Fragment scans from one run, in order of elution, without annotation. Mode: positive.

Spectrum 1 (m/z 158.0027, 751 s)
61.8877   2.2,
97.0080   29.6,
106.9922   10.5,
114.9192   2.8,
125.0025   100.0

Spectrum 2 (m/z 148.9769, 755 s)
65.0393   16.1,
121.0285   100.0,
121.9658   32.2,
142.9849   19.7

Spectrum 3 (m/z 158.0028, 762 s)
73.8953   2.4,
86.0657   2.3,
97.0079   33.7,
106.9923   13.0,
125.0025   100.0

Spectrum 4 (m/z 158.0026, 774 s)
87.1240   3.0,
97.0080   36.5,
106.9924   14.2,
112.0764   2.9,
122.9937   2.9,
125.0024   100.0,
136.8188   3.0,
143.0132   3.2,
152.0352   3.3

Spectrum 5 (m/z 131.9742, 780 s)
72.0815   10.8,
72.9376   6.8,
86.0970   100.0,
88.9621   6.1,
90.9037   65.3,
90.9480   13.9,
92.0118   7.1,
108.9142   7.0,
121.9664   15.4,
122.0194   19.5,
126.9243   11.0

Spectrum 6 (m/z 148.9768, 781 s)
121.0282   100.0

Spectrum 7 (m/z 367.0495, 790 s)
91.0545   22.5,
164.9994   100.0,
166.9781   4.6,
170.2028   5.1,
183.0097   8.5,
206.0263   5.5,
238.0432   50.2,
250.0148   23.9,
300.0440   5.3

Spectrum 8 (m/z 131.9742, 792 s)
62.9298   12.4,
86.0970   100.0,
90.9037   96.1,
94.0615   5.6,
108.9138   16.1,
121.9659   10.9,
122.0190   7.0,
126.9244   23.2

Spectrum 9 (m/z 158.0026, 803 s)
60.9520   2.3,
92.0111   3.5,
97.0081   33.4,
106.9921   13.5,
125.0026   100.0

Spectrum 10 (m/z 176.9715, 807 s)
130.0651   11.5,
131.0685   100.0

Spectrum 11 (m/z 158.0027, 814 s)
50.0041   2.8,
76.0153   2.4,
97.0080   33.1,
106.9922   17.2,
125.0025   100.0

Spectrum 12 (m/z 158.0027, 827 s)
71.9799   2.7,
97.0079   33.9,
106.9922   12.3,
125.0025   100.0

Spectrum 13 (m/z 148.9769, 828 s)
63.0580   16.0,
65.0392   22.2,
82.1115   15.3,
121.0285   100.0,
121.0366   15.9,
121.9653   18.7

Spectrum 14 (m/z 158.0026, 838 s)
97.0080   25.5,
106.9923   20.0,
125.0025   100.0

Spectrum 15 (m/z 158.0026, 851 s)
57.0412   2.1,
78.9980   3.2,
82.9247   2.5,
92.0116   4.2,
97.0079   40.4,
106.9923   14.8,
125.0025   100.0

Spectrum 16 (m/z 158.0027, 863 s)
97.0079   36.5,
99.0450   2.7,
106.9923   11.2,
116.9719   2.4,
125.0025   100.0

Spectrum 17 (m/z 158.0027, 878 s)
70.9258   2.9,
76.1064   2.3,
92.0121   5.3,
97.0079   28.1,
106.9924   14.6,
125.0026   100.0,
145.1010   3.1

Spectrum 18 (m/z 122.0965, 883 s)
67.0184   3.1,
105.0701   3.9,
113.0877   3.0,
116.9663   15.9,
122.0965   100.0

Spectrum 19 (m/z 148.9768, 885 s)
95.0496   4.9,
105.0337   100.0,
118.0346   3.8,
121.0284   18.8

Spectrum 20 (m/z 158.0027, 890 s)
81.9437   3.3,
97.0080   26.5,
106.9921   17.0,
125.0026   100.0,
133.9625   3.2,
135.8851   3.5

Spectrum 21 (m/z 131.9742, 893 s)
55.0187   11.4,
62.9297   17.8,
69.0706   8.1,
73.0506   6.4,
86.0970   100.0,
88.0045   8.9,
90.9038   52.0,
97.0096   15.2,
99.0034   10.8,
121.9664   17.7,
122.0194   25.1,
131.9749   8.1

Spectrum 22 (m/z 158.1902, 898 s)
55.9353   7.7,
57.0708   4.5,
71.0861   3.6,
91.8722   2.9,
97.0080   26.7,
106.9922   10.4,
125.0025   84.1,
125.9609   3.8,
128.9507   5.7,
135.9451   4.8,
146.9614   5.6,
153.9555   4.1,
154.0336   3.8,
158.1901   100.0

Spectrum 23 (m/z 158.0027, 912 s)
57.0708   5.0,
71.0863   4.0,
97.0080   32.1,
106.9922   13.8,
125.0025   100.0,
143.9785   2.8

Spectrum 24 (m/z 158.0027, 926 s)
97.0080   32.8,
106.9924   9.0,
125.0025   100.0

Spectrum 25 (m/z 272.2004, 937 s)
54.0490   5.5,
142.0807   10.5,
192.7953   7.6,
215.1420   15.9,
272.1999   100.0

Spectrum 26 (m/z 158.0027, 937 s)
55.8900   2.5,
97.0080   32.9,
106.9922   16.7,
125.0025   100.0,
149.1895   3.5

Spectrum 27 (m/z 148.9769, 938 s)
76.0473   20.1,
102.0518   24.2,
105.0339   60.7,
121.0284   100.0

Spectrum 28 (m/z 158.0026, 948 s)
88.9823   3.4,
91.0661   2.7,
97.0080   40.3,
106.9926   18.9,
125.0026   100.0

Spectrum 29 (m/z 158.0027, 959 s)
92.0105   4.5,
97.0079   29.3,
106.9922   15.8,
125.0025   100.0,
137.8363   3.2

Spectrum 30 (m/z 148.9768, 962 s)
62.0784   17.1,
74.8728   15.4,
75.0831   14.0,
121.0286   100.0

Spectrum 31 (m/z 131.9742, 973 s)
50.0204   6.4,
62.9299   21.2,
67.0715   6.1,
76.8928   6.3,
78.8836   6.5,
86.0970   100.0,
90.9037   72.3,
92.0108   7.4,
97.0096   7.9,
99.0036   9.3,
100.0248   9.2,
108.9142   10.4,
121.9664   15.5,
122.0195   27.1,
126.9243   14.3,
130.0907   7.2

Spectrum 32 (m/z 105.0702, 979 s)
79.0549   18.7,
95.0495   9.7,
98.8555   1.3,
103.0546   10.8,
105.0702   100.0

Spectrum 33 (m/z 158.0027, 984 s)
67.0466   2.9,
97.0080   32.6,
106.9920   17.7,
122.9249   2.8,
125.0025   100.0

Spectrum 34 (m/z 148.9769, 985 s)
54.9187   13.4,
56.0605   11.2,
105.0337   16.3,
121.0285   100.0

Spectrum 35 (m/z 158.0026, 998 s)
78.9976   4.0,
97.0078   29.6,
106.9921   14.2,
120.9609   2.5,
125.0024   100.0

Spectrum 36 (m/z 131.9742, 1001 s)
60.0452   6.3,
62.9298   13.2,
64.9948   6.3,
86.0971   100.0,
90.9036   68.6,
97.0091   6.7,
99.0038   13.0,
100.0247   7.2,
108.9137   8.4,
111.1270   7.2,
121.9662   19.8,
122.0193   28.5,
126.9240   13.8

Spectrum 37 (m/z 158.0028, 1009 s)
92.0091   3.2,
97.0081   28.3,
106.9922   12.5,
125.0026   100.0

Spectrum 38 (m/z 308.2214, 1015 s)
61.3321   5.7,
70.3000   6.3,
75.6351   5.5,
75.6562   6.8,
78.7986   5.2,
86.6939   6.1,
92.0102   10.0,
111.3828   6.2,
114.2576   7.0,
125.3527   5.7,
140.3979   6.7,
290.2110   33.7,
308.2216   100.0

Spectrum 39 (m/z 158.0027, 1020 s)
62.9228   3.0,
96.9568   2.9,
97.0080   35.8,
106.9922   11.7,
125.0025   100.0,
148.8973   3.2

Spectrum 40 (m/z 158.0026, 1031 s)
58.9698   2.8,
97.0079   34.4,
106.9925   18.0,
125.0026   100.0

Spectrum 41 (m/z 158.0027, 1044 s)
64.0299   3.5,
76.0686   3.0,
97.0080   37.8,
106.9921   20.6,
125.0025   100.0

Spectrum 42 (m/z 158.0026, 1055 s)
53.9544   2.5,
55.9054   2.4,
55.9496   2.4,
82.8805   2.5,
88.0783   2.4,
97.0080   36.3,
106.9857   3.0,
106.9916   14.0,
125.0025   100.0,
158.0017   2.9

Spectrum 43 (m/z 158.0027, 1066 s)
97.0080   31.9,
106.9920   15.1,
125.0025   100.0,
145.9907   2.8,
146.0569   3.1

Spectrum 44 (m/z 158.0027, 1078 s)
56.9014   3.1,
78.9977   3.2,
96.9324   3.4,
97.0080   40.5,
106.9922   14.4,
125.0025   100.0,
128.9866   3.1

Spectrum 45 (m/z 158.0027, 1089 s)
97.0079   39.8,
106.9924   11.3,
125.0025   100.0

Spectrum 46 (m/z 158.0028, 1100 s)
97.0079   42.2,
106.9923   13.3,
125.0025   100.0,
155.1260   3.3

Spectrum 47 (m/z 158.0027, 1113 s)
82.9052   2.9,
97.0078   35.9,
106.9921   16.1,
118.9118   3.0,
125.0025   100.0

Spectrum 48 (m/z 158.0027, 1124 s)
97.0080   28.1,
106.9923   15.0,
125.0024   100.0

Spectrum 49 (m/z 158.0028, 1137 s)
97.0079   35.4,
106.9923   16.9,
125.0025   100.0

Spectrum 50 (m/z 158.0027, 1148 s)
63.9604   2.8,
72.0544   2.7,
95.1311   3.2,
97.0080   31.3,
106.9924   19.5,
125.0025   100.0

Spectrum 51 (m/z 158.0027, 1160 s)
57.0708   4.6,
97.0079   32.2,
106.9923   17.4,
125.0024   100.0,
136.9946   3.0

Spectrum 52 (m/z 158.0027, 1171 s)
76.8919   2.5,
97.0080   24.1,
106.9924   9.8,
125.0025   100.0,
133.1714   3.2

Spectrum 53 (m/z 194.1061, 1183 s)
58.0659   28.7,
80.0563   13.8,
92.0097   12.4,
92.0940   13.3,
100.9044   14.2,
135.0441   100.0,
149.0592   31.9,
149.9575   16.3,
167.9684   15.3,
170.2132   13.2,
170.9733   17.6,
188.9247   59.7

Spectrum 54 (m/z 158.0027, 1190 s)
89.8673   3.0,
97.0079   31.8,
106.9922   21.5,
125.0025   100.0

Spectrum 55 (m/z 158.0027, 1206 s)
84.8830   3.7,
97.0080   33.4,
106.9923   14.7,
125.0025   100.0

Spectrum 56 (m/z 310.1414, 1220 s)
57.0343   18.8,
58.9111   3.4,
85.8754   4.0,
91.0548   4.7,
92.0107   7.2,
95.9363   4.7,
105.0337   54.6,
105.0702   5.7,
117.0695   5.1,
170.2059   6.1,
189.8816   4.0,
195.1152   5.9,
211.0450   4.3,
219.1166   16.2,
223.1117   16.8,
251.2139   4.4,
265.1582   100.0

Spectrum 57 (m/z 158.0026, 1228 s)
51.9676   3.0,
57.9906   3.2,
78.9978   3.5,
92.0113   3.6,
97.0079   30.4,
106.9923   16.8,
125.0024   100.0

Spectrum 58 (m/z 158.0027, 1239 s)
51.0218   2.8,
62.9711   3.0,
97.0080   30.7,
106.9922   13.7,
125.0025   100.0

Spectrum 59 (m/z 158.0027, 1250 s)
97.0080   26.2,
106.9922   14.9,
125.0025   100.0

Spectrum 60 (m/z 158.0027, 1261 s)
52.9906   2.8,
97.0079   36.5,
106.9921   15.1,
125.0025   100.0

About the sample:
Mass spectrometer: Q Exactive
This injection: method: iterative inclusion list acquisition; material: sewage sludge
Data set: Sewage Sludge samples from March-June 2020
